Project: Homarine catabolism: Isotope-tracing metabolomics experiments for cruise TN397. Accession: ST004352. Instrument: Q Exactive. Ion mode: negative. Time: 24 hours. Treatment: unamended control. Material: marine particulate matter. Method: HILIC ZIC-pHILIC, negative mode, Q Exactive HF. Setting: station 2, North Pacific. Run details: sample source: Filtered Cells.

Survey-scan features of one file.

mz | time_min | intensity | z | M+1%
174.0778 | 1.22 | 1.2e5 | - | -
156.0558 | 1.22 | 7.8e4 | - | -
311.1689 | 1.22 | 5.8e4 | - | -
203.0933 | 1.22 | 5.4e4 | - | -
99.0553 | 1.22 | 4.8e4 | - | -
298.9431 | 1.24 | 3.6e5 | - | -
61.0360 | 1.24 | 1.1e5 | - | -
201.0694 | 1.24 | 6.1e4 | - | -
351.0451 | 1.27 | 1.8e5 | - | -
365.0604 | 1.27 | 1.2e5 | - | -
297.1532 | 1.27 | 1.0e5 | - | -
379.0766 | 1.27 | 8.4e4 | - | -
194.0613 | 1.27 | 8.4e4 | - | -
417.0226 | 1.27 | 5.3e4 | - | -
329.0796 | 1.27 | 5.2e4 | - | -
343.2280 | 1.28 | 2.5e5 | 1 | 31
301.0482 | 1.28 | 2.2e5 | - | -
325.2022 | 1.28 | 1.8e5 | - | -
253.2174 | 1.28 | 1.8e5 | - | -
337.0155 | 1.28 | 1.2e5 | - | -
401.0274 | 1.28 | 7.2e4 | - | -
101.0345 | 1.28 | 5.8e4 | - | -
126.0299 | 1.28 | 4.0e4 | - | -
317.2124 | 1.30 | 4.0e5 | 1 | 26
315.0642 | 1.30 | 2.6e5 | - | -
249.1858 | 1.30 | 2.4e5 | 1 | 19
248.0800 | 1.30 | 2.0e5 | 2 | 31
287.0326 | 1.30 | 1.3e5 | - | -
239.1286 | 1.30 | 9.4e4 | - | -
183.0669 | 1.30 | 8.6e4 | - | -
309.1712 | 1.30 | 6.8e4 | - | -
336.3277 | 1.30 | 6.4e4 | - | -
473.2827 | 1.30 | 5.0e4 | - | -
223.1701 | 1.31 | 2.1e5 | - | -
221.1544 | 1.31 | 1.5e5 | - | -
293.2125 | 1.31 | 9.2e4 | - | -
293.1762 | 1.33 | 3.4e5 | 1 | 25
237.0355 | 1.33 | 1.5e5 | - | -
334.2107 | 1.33 | 8.2e4 | - | -
155.0355 | 1.33 | 5.9e4 | - | -
291.1968 | 1.34 | 4.5e5 | 1 | 25
61.0021 | 1.34 | 2.9e5 | - | -
359.2230 | 1.34 | 2.5e5 | 1 | 30
313.1813 | 1.34 | 1.5e5 | - | -
273.0029 | 1.34 | 1.5e5 | - | -
213.1857 | 1.34 | 1.3e5 | - | -
194.0431 | 1.34 | 9.9e4 | - | -
287.1654 | 1.34 | 9.3e4 | - | -
335.2232 | 1.34 | 9.0e4 | - | -
337.2389 | 1.34 | 8.5e4 | - | -
353.0103 | 1.34 | 8.2e4 | - | -
297.1708 | 1.34 | 8.1e4 | - | -
215.0094 | 1.34 | 6.0e4 | - | -
185.1541 | 1.36 | 2.3e5 | - | -
269.2124 | 1.36 | 1.5e5 | - | -
329.1760 | 1.36 | 9.2e4 | - | -
251.0515 | 1.36 | 7.3e4 | - | -
248.7659 | 1.36 | 7.3e4 | - | -
139.0167 | 1.36 | 7.2e4 | - | -
205.1231 | 1.36 | 6.2e4 | - | -
115.0026 | 1.36 | 6.1e4 | - | -
331.0590 | 1.36 | 5.6e4 | - | -
237.1496 | 1.36 | 4.3e4 | - | -
333.2074 | 1.37 | 3.0e5 | - | -
305.1759 | 1.37 | 1.7e5 | - | -
267.1967 | 1.37 | 1.0e5 | - | -
215.1650 | 1.37 | 9.9e4 | - | -
195.1385 | 1.37 | 9.0e4 | - | -
241.1447 | 1.37 | 7.8e4 | - | -
349.2024 | 1.37 | 7.7e4 | - | -
331.1916 | 1.37 | 7.6e4 | - | -
375.2181 | 1.37 | 7.3e4 | - | -
317.1759 | 1.37 | 7.1e4 | - | -
265.1812 | 1.37 | 6.4e4 | - | -
263.1655 | 1.39 | 1.7e5 | - | -
323.2230 | 1.39 | 1.5e5 | - | -
307.1919 | 1.39 | 1.3e5 | - | -
284.2678 | 1.39 | 1.2e5 | - | -
197.1542 | 1.39 | 1.1e5 | - | -
203.0131 | 1.39 | 7.3e4 | - | -
315.1967 | 1.39 | 7.3e4 | - | -
299.1652 | 1.39 | 7.3e4 | - | -
193.1228 | 1.39 | 5.9e4 | - | -
249.1781 | 1.39 | 5.5e4 | - | -
227.1653 | 1.39 | 5.1e4 | - | -
277.1444 | 1.39 | 4.8e4 | - | -
118.9914 | 1.40 | 2.2e5 | - | -
179.0707 | 1.40 | 1.2e5 | - | -
243.1965 | 1.40 | 8.9e4 | - | -
241.0724 | 1.40 | 6.6e4 | - | -
377.2336 | 1.42 | 3.4e5 | 1 | 17
173.1176 | 1.42 | 1.8e5 | - | -
213.1493 | 1.42 | 9.1e4 | - | -
347.1867 | 1.42 | 6.3e4 | - | -
285.2072 | 1.42 | 4.5e4 | - | -
385.1656 | 1.42 | 4.2e4 | - | -
329.2331 | 1.42 | 3.9e4 | - | -
187.1333 | 1.43 | 1.4e5 | - | -
353.2335 | 1.43 | 1.4e5 | - | -
165.0914 | 1.43 | 1.0e5 | - | -
309.2075 | 1.43 | 8.6e4 | - | -
169.1227 | 1.43 | 8.6e4 | - | -
249.1499 | 1.43 | 6.7e4 | - | -
211.1334 | 1.43 | 6.4e4 | - | -
315.1607 | 1.43 | 5.9e4 | - | -
313.1449 | 1.45 | 1.6e5 | - | -
167.1070 | 1.45 | 1.5e5 | - | -
221.0818 | 1.45 | 1.3e5 | - | -
288.9978 | 1.45 | 7.8e4 | - | -
124.0151 | 1.45 | 4.8e4 | - | -
352.2217 | 1.45 | 4.3e4 | - | -
199.0429 | 1.46 | 2.6e5 | - | -
61.1153 | 1.46 | 2.5e5 | - | -
199.1336 | 1.46 | 1.3e5 | - | -
229.1808 | 1.46 | 8.4e4 | - | -
173.0049 | 1.46 | 7.6e4 | - | -
199.0974 | 1.46 | 6.7e4 | - | -
155.1069 | 1.46 | 6.3e4 | - | -
505.2302 | 1.46 | 4.2e4 | - | -
177.0914 | 1.48 | 1.1e5 | - | -
85.0031 | 1.48 | 5.8e4 | - | -
147.0667 | 1.49 | 5.0e5 | - | -
76.9868 | 1.49 | 4.8e5 | - | -
90.0086 | 1.49 | 4.1e5 | - | -
93.0083 | 1.49 | 3.6e5 | - | -
138.0664 | 1.49 | 3.4e5 | - | -
159.0668 | 1.49 | 3.3e5 | - | -
65.9973 | 1.49 | 3.0e5 | - | -
186.0779 | 1.49 | 2.8e5 | - | -
225.0073 | 1.49 | 2.6e5 | - | -
351.2179 | 1.49 | 2.4e5 | - | -
116.0243 | 1.49 | 2.3e5 | - | -
173.0825 | 1.49 | 2.3e5 | - | -
161.0825 | 1.49 | 1.9e5 | - | -
141.0005 | 1.49 | 1.6e5 | - | -
95.0603 | 1.49 | 9.9e4 | - | -
151.0617 | 1.49 | 9.4e4 | - | -
201.0779 | 1.49 | 8.0e4 | - | -
225.0890 | 1.49 | 7.7e4 | - | -
85.0395 | 1.49 | 7.6e4 | - | -
80.0242 | 1.49 | 7.4e4 | - | -
156.0560 | 1.49 | 7.1e4 | - | -
155.0354 | 1.49 | 6.8e4 | - | -
164.0458 | 1.49 | 5.4e4 | - | -
163.0617 | 1.51 | 4.8e5 | - | -
319.1399 | 1.51 | 4.6e5 | 1 | 17
150.0664 | 1.51 | 4.1e5 | - | -
157.0512 | 1.51 | 4.0e5 | - | -
171.0669 | 1.51 | 3.7e5 | - | -
97.0396 | 1.51 | 3.6e5 | - | -
108.0556 | 1.51 | 3.4e5 | - | -
108.0192 | 1.51 | 3.2e5 | - | -
162.0665 | 1.51 | 3.0e5 | - | -
121.0397 | 1.51 | 2.7e5 | - | -
177.0776 | 1.51 | 2.6e5 | - | -
89.0133 | 1.51 | 2.6e5 | - | -
135.0667 | 1.51 | 2.3e5 | - | -
146.0714 | 1.51 | 2.3e5 | - | -
84.0191 | 1.51 | 2.2e5 | - | -
189.0776 | 1.51 | 2.1e5 | - | -
198.0781 | 1.51 | 1.7e5 | - | -
160.0507 | 1.51 | 1.5e5 | - | -
190.0729 | 1.51 | 1.5e5 | - | -
161.0460 | 1.51 | 1.4e5 | - | -
184.0622 | 1.51 | 1.4e5 | - | -
119.0240 | 1.51 | 1.4e5 | - | -
79.0289 | 1.51 | 1.4e5 | - | -
160.0620 | 1.51 | 1.4e5 | - | -
158.0464 | 1.51 | 1.3e5 | - | -
122.0713 | 1.51 | 1.3e5 | - | -
208.9896 | 1.51 | 1.3e5 | - | -
187.0619 | 1.51 | 1.3e5 | - | -
84.0443 | 1.51 | 1.3e5 | - | -
94.0035 | 1.51 | 1.2e5 | - | -
216.0889 | 1.51 | 1.2e5 | - | -
117.0190 | 1.51 | 1.2e5 | - | -
98.0348 | 1.51 | 1.1e5 | - | -
164.0822 | 1.51 | 1.1e5 | - | -
73.0157 | 1.51 | 1.1e5 | - | -
142.0401 | 1.51 | 1.0e5 | - | -
137.0459 | 1.51 | 1.0e5 | - | -
119.0353 | 1.51 | 9.6e4 | - | -
188.0573 | 1.51 | 9.0e4 | - | -
204.0886 | 1.51 | 8.4e4 | - | -
210.0782 | 1.51 | 7.6e4 | - | -
149.0824 | 1.51 | 6.8e4 | - | -
187.0732 | 1.51 | 5.1e4 | - | -
211.2775 | 1.51 | 5.0e4 | - | -
277.1560 | 1.53 | 1.4e5 | - | -
311.1867 | 1.53 | 1.3e5 | - | -
159.1019 | 1.53 | 1.1e5 | - | -
173.0224 | 1.53 | 1.0e5 | - | -
228.0696 | 1.53 | 6.3e4 | - | -
193.0500 | 1.53 | 3.8e4 | - | -
179.0343 | 1.54 | 2.0e5 | - | -
163.0757 | 1.54 | 1.5e5 | - | -
375.1662 | 1.54 | 1.4e5 | - | -
283.6299 | 1.54 | 6.4e4 | - | -
183.1020 | 1.56 | 1.2e5 | - | -
76.0028 | 1.56 | 1.1e5 | - | -
